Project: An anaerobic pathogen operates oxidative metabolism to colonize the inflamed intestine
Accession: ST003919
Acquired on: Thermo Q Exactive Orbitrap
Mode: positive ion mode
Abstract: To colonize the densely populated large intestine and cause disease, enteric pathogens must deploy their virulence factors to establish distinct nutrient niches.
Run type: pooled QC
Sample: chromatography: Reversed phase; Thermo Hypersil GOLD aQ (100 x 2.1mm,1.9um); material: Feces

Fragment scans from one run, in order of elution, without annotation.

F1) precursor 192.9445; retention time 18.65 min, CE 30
Mass, I(rel)
81.0703, 2
95.0857, 3
107.0854, 2
107.9669, 100
109.1011, 3
137.0963, 11
140.0901, 2
151.9499, 3
175.1496, 4

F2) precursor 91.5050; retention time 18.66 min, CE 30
Mass, I(rel)
52.0186, 87
59.9307, 9
63.0172, 6
65.0261, 8
66.0215, 5
79.9969, 20
89.0023, 100

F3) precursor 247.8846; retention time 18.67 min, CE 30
Mass, I(rel)
107.9668, 100
162.9068, 16
212.1985, 10

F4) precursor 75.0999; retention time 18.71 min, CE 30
Mass, I(rel)
57.0530, 2
58.0291, 2
63.3261, 1
69.5556, 2
72.0278, 4
75.0999, 100

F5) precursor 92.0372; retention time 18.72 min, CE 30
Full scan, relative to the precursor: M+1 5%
Mass, I(rel)
52.0185, 100
59.9307, 15
65.0262, 10
69.0674, 5
79.9971, 18
89.0023, 85
90.0012, 17
92.0374, 14

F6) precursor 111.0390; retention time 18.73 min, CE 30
Mass, I(rel)
78.9992, 18
88.0046, 100
97.0097, 12

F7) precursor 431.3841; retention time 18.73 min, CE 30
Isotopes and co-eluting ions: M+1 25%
Mass, I(rel)
66.0676, 28
92.0508, 29
95.0861, 35
107.9665, 100
346.2422, 58

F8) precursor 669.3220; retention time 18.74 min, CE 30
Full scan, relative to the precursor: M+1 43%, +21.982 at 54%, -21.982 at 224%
Mass, I(rel)
107.9670, 13
176.9933, 6
246.9985, 7
259.1810, 7
339.0476, 9
515.3185, 16
669.3245, 100

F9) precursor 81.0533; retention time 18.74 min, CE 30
Mass, I(rel)
54.0342, 13
54.0423, 3
56.9651, 75
70.0125, 4
79.0181, 3
79.0544, 2
81.0532, 100

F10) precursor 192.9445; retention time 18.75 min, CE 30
Mass, I(rel)
59.0496, 2
81.0705, 2
95.0860, 4
107.9669, 100
109.1011, 4
119.0860, 2
135.1162, 3
137.0964, 11
175.1486, 6
186.9141, 2

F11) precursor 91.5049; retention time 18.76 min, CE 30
Mass, I(rel)
52.0185, 56
56.9649, 4
59.9305, 11
79.9970, 14
89.0024, 100

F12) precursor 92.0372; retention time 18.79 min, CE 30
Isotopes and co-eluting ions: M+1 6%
Mass, I(rel)
52.0186, 100
59.9305, 16
61.9281, 6
65.0261, 8
79.9968, 12
89.0023, 100
90.0010, 9
92.0371, 15

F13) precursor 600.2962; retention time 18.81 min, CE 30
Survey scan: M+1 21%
Mass, I(rel)
89.0599, 14
107.9666, 23
112.0841, 10
113.8929, 12
133.0866, 11
213.0611, 14
269.0141, 11
415.2563, 15
434.7490, 12
515.3193, 100

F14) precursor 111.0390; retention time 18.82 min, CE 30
Mass, I(rel)
78.9992, 20
88.0046, 100
97.0097, 14

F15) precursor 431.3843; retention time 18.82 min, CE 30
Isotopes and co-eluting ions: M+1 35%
Mass, I(rel)
95.0858, 33
107.9669, 100
157.9020, 24
195.2062, 27

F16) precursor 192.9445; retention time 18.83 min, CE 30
Mass, I(rel)
95.0862, 3
99.9514, 2
107.9669, 100
109.1016, 2
119.0862, 3
135.1163, 3
137.0964, 10
175.1485, 5

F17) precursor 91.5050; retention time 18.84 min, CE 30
Mass, I(rel)
52.0186, 61
59.9303, 10
79.9970, 15
89.0023, 100

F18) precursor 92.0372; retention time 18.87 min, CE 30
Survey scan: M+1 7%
Mass, I(rel)
52.0186, 100
59.9304, 7
65.0262, 8
76.9949, 4
79.9969, 16
89.0023, 65
90.0011, 6
92.0372, 16

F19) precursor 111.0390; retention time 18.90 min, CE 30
Mass, I(rel)
78.9993, 18
88.0046, 100
97.0097, 15

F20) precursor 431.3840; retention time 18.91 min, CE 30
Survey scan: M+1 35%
Mass, I(rel)
107.9669, 100
116.0801, 30
167.0706, 25
256.2434, 24
352.3500, 23
359.1746, 25

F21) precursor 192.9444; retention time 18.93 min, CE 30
Mass, I(rel)
81.0702, 3
95.0858, 3
107.9669, 100
109.1009, 2
123.0805, 2
135.1172, 2
137.0965, 10
175.1478, 4

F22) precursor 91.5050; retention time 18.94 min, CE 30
Mass, I(rel)
52.0186, 65
56.9651, 5
59.9306, 13
65.0265, 5
79.9970, 18
89.0023, 100

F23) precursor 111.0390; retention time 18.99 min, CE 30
Mass, I(rel)
55.0546, 4
69.0699, 14
78.9993, 19
88.0046, 100
97.0097, 14

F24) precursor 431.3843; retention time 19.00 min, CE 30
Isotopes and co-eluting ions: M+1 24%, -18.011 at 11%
Mass, I(rel)
107.9667, 100
134.9405, 24
212.9564, 30
282.9874, 24
304.8919, 23

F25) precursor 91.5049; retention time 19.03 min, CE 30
Mass, I(rel)
52.0186, 49
59.9304, 12
79.9968, 24
89.0023, 100

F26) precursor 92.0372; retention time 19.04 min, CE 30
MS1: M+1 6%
Mass, I(rel)
52.0186, 100
59.9304, 11
65.0261, 9
79.9967, 15
89.0024, 96
90.0011, 7
92.0369, 13

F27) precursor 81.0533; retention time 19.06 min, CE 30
Mass, I(rel)
54.0341, 12
54.0422, 2
56.9651, 70
70.0126, 3
79.0182, 3
79.0543, 2
81.0533, 100

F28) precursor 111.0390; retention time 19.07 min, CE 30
Mass, I(rel)
69.0699, 3
78.9993, 19
88.0046, 100
97.0098, 16

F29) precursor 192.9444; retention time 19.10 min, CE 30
Mass, I(rel)
59.0493, 3
73.0287, 3
95.0860, 4
107.9668, 100
113.0016, 3
135.1167, 3
137.0961, 10
175.1487, 4

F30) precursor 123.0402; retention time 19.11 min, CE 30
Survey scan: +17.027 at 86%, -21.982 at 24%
Mass, I(rel)
57.0359, 77
100.0244, 100
